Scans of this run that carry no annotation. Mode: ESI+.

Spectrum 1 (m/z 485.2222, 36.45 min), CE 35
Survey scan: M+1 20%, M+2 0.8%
263.124 11
307.256 24
308.192 15
311.226 16
320.950 20
322.153 20
323.005 11
325.169 999
335.045 14
336.220 18
338.884 17
339.990 23
401.305 18
423.323 10
443.148 23
467.464 11
468.488 49
469.379 44
477.814 16

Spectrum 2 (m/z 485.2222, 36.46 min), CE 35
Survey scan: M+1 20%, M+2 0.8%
146.998 319
162.807 64
179.096 82
263.203 73
288.233 74
302.321 59
305.314 239
305.995 225
308.190 523
309.155 66
310.053 106
320.863 281
321.960 279
323.190 139
333.206 380
335.119 999
336.350 192
338.369 123
339.235 346
340.135 83
345.393 59
353.312 117
411.845 77
419.348 91
423.316 79
427.133 100
439.762 69
440.431 59
450.525 86
451.781 100
454.283 87
464.197 106
467.311 365
468.390 525
469.565 74
476.456 154

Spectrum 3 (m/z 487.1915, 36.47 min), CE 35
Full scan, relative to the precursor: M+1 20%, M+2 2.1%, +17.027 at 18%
307.269 18
322.969 13
325.260 999
335.218 22
336.310 10
339.106 11
340.169 11
341.131 18
441.141 12
443.300 19
468.347 44
469.330 41

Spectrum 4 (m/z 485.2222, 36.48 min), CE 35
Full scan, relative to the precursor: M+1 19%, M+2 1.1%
145.040 67
146.934 420
159.025 35
162.799 212
177.003 26
190.925 19
222.120 17
259.267 22
274.998 20
287.093 63
302.934 162
305.022 270
309.323 135
320.340 181
321.030 959
322.738 157
333.181 152
335.229 379
338.356 92
338.961 999
353.171 30
393.362 21
394.071 16
412.292 19
438.682 30
441.167 33
442.445 22
450.480 15
456.370 36
458.307 16
461.348 19
466.431 288
467.351 239
468.398 16
470.516 15
476.546 33

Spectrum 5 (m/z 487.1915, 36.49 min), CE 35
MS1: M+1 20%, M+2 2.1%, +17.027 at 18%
145.095 80
170.017 74
188.911 40
214.955 49
227.972 47
245.021 43
259.067 86
274.238 108
276.938 43
299.884 46
308.322 46
310.246 71
313.378 41
322.999 280
324.043 41
325.118 194
326.213 443
335.129 136
336.261 58
341.191 708
342.297 44
356.231 44
359.220 210
375.215 76
399.294 43
400.906 42
402.185 77
406.340 58
413.244 184
441.416 39
444.236 112
452.479 77
456.836 77
469.365 111
470.358 999
471.218 126

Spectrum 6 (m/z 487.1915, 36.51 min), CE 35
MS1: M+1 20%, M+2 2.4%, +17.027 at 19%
307.287 18
311.028 12
325.148 999
335.178 36
336.148 20
337.109 13
401.306 14
440.541 10
441.695 21
443.166 45
451.148 17
468.260 26
469.222 53

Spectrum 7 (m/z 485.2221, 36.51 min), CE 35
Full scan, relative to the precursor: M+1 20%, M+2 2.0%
145.012 118
147.069 310
158.945 35
162.992 148
222.165 34
275.084 48
303.065 39
305.117 235
308.206 189
308.950 285
319.960 130
320.904 999
321.873 30
322.662 48
323.287 110
333.255 165
335.234 650
338.365 215
339.079 549
353.302 25
397.239 35
399.268 28
403.670 59
404.394 40
413.171 31
419.924 34
420.889 32
425.203 25
427.121 39
441.185 59
448.399 23
449.303 34
457.163 20
467.318 286
468.273 58
476.462 40

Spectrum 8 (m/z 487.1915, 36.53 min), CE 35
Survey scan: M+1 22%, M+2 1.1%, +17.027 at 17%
146.945 18
307.241 50
311.155 11
325.248 999
333.205 16
334.819 19
335.981 39
337.224 22
340.976 11
401.206 36
427.222 10
441.212 16
443.075 56
452.231 12
456.403 15
468.543 34
469.386 51
477.526 18

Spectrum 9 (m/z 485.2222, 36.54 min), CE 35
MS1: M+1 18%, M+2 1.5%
145.014 95
146.942 490
163.007 177
275.236 54
285.081 58
286.835 42
302.847 128
304.258 43
305.094 286
308.329 68
308.959 234
317.214 31
320.320 183
320.938 895
322.222 37
323.102 225
333.127 310
335.207 797
338.818 999
342.242 33
353.150 121
369.093 28
403.915 51
407.214 46
424.122 44
425.094 34
439.309 46
441.127 109
448.469 27
449.218 44
465.494 25
466.421 181
467.249 471
468.380 25
475.664 78
476.689 53

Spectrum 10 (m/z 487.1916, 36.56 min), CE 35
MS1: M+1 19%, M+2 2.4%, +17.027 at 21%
163.069 14
203.221 14
259.024 20
289.140 16
307.173 34
308.190 21
311.389 17
320.912 23
325.243 999
334.153 17
335.055 50
336.186 36
337.188 18
339.259 14
340.058 10
355.186 23
363.293 15
371.223 18
382.979 24
401.178 95
406.196 11
408.302 12
425.331 11
441.218 26
442.390 19
443.290 63
450.510 10
451.338 23
457.410 20
459.225 22
462.798 12
468.348 63
469.273 84
470.182 18

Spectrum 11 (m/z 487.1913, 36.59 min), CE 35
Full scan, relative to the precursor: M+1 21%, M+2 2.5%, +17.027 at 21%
180.200 13
253.225 17
277.068 18
279.137 21
283.158 29
288.238 13
289.251 22
295.129 19
305.115 13
307.156 23
311.162 22
321.124 25
323.165 29
325.163 999
334.307 28
335.185 56
336.141 96
337.117 27
355.247 31
363.133 36
391.168 13
397.163 21
399.307 22
401.042 160
422.469 27
429.869 20
440.345 17
441.462 30
443.247 43
450.019 14
451.191 24
468.366 119
469.316 117
470.868 22
477.169 15
478.016 15

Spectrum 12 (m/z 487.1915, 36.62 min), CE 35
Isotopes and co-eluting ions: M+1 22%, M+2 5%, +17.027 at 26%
271.253 16
277.207 19
281.096 22
288.314 24
306.706 26
307.378 29
308.260 54
311.188 78
319.108 21
323.118 29
325.221 999
333.166 26
334.309 35
335.195 121
336.252 132
340.201 24
355.107 96
363.230 40
373.292 24
374.148 29
383.085 25
385.142 17
401.255 225
405.330 34
427.398 29
441.202 83
442.450 66
443.237 125
449.867 24
451.105 47
455.801 18
457.130 24
459.339 37
468.285 145
469.246 166
470.101 22

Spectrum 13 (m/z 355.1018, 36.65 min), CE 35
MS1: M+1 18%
144.962 32
163.018 999
192.996 253
337.154 85

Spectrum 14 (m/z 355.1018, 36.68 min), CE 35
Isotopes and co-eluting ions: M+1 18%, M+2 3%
145.013 29
162.959 999
193.015 230
337.083 81

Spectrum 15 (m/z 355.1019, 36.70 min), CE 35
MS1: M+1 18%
144.970 33
162.996 999
192.988 231
337.105 83

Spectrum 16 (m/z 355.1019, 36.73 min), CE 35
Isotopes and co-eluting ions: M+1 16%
144.933 38
162.965 999
192.995 218
337.129 81

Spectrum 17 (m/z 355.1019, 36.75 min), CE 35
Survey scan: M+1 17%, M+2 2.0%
144.940 33
163.004 999
193.061 235
337.114 78

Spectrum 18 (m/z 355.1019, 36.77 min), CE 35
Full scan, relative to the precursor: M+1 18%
145.049 34
162.985 999
193.001 281
337.086 103

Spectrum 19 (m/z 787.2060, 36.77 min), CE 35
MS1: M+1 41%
287.072 999

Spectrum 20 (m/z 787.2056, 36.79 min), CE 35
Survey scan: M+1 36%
287.128 999

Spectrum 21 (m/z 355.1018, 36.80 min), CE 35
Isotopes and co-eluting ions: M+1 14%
144.930 35
162.988 999
192.990 334
337.216 114

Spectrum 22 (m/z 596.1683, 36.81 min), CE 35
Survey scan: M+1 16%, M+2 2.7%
457.195 254
458.165 87
475.170 107
476.302 28
481.272 21
482.274 11
499.237 35
500.281 20
511.214 82
512.264 31
523.212 23
524.240 21
529.149 121
530.065 44
541.166 64
542.221 33
559.222 215
560.213 85
577.211 999
578.190 358

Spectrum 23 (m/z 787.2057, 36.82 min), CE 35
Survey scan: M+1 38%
287.079 999

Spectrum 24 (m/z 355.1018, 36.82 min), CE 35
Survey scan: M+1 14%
145.030 45
162.984 999
193.027 405
337.084 130

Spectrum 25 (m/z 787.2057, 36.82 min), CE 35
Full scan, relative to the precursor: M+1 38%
287.069 999
288.090 169

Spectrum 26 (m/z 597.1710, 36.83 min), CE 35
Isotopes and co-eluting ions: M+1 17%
410.239 10
457.175 66
458.187 228
459.217 131
475.131 23
476.214 89
477.318 52
482.307 36
500.286 26
501.399 25
511.148 10
512.220 72
513.276 53
524.285 37
525.249 13
529.443 16
530.172 102
531.323 68
542.150 75
543.213 34
559.185 12
560.249 210
561.233 139
578.136 999
579.292 491

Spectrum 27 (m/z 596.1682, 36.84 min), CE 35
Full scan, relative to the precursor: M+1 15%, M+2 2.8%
457.218 268
458.196 66
475.171 107
476.197 20
481.299 15
499.274 35
500.394 12
511.223 77
512.198 18
523.263 34
524.221 11
529.147 112
530.262 34
541.243 57
542.208 22
559.202 210
560.220 63
577.143 999
578.201 257

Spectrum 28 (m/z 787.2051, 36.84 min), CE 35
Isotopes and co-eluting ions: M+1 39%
287.077 999

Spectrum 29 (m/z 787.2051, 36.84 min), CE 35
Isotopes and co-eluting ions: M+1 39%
287.070 999
288.066 132

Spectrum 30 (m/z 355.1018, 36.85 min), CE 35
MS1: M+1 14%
144.937 32
162.993 999
192.978 449
337.091 119

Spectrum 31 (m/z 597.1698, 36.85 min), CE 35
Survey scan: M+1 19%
457.246 66
458.201 204
459.215 96
475.388 25
476.206 100
477.223 47
482.171 17
483.251 11
500.181 23
501.241 27
512.144 47
513.276 35
524.237 29
525.313 26
529.373 17
530.185 117
531.169 65
542.209 66
543.282 24
560.151 201
561.168 86
578.181 999
579.199 409

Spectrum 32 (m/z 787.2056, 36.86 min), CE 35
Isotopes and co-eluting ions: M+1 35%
287.063 999

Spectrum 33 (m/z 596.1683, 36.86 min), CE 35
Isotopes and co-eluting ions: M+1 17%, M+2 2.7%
457.186 262
458.169 68
475.180 97
476.236 25
481.210 24
499.171 32
500.362 16
511.210 75
512.267 21
523.155 31
524.248 11
529.210 127
530.250 31
541.198 57
542.223 19
559.220 223
560.231 81
577.222 999
578.197 284

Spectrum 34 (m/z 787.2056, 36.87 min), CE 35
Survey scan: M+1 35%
287.113 999
288.089 123

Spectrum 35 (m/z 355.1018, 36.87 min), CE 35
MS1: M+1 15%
145.057 41
162.969 999
193.001 504
337.213 90

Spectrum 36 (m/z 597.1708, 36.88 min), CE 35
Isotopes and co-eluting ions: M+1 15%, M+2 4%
457.214 107
458.210 293
459.196 155
475.260 28
476.235 86
477.205 64
482.311 13
483.191 28
500.188 35
501.300 31
511.689 23
512.299 58
513.291 59
524.121 28
525.267 38
529.239 24
530.231 100
531.266 107
542.248 67
543.268 57
560.147 193
561.215 173
578.196 999
579.234 816

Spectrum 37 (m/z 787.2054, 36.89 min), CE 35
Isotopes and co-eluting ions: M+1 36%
287.048 999

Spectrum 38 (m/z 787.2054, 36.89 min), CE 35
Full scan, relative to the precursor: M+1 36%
287.104 999
288.111 138

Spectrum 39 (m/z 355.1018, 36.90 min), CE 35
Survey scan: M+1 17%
145.043 33
163.006 999
193.036 450
326.288 10
337.126 91

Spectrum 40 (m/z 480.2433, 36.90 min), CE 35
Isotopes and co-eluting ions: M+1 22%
240.786 35
258.712 165
282.896 148
293.115 43
295.112 466
300.215 66
304.274 51
317.135 339
318.210 999
320.776 39
337.187 32
342.035 31
348.172 34
349.198 145
361.197 183
375.278 56
381.181 32
391.413 47
399.073 75
403.243 331
421.469 120
422.118 511
433.287 40
434.190 165
435.013 37
436.223 79
444.285 119
445.188 63
449.389 40
452.249 35
458.423 82
461.478 107
462.284 321
463.221 266
470.558 68
471.349 80

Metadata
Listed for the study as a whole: Petroselinum crispum, blank sample
Mass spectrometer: LTQ-FT (Thermo Fisher Scientific)
Run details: tissue: shoot; organism: Petroselinum crispum; cultivar: Paramount; treatment: cultivation shelf grown
Study: LC-MS analysis of parsley
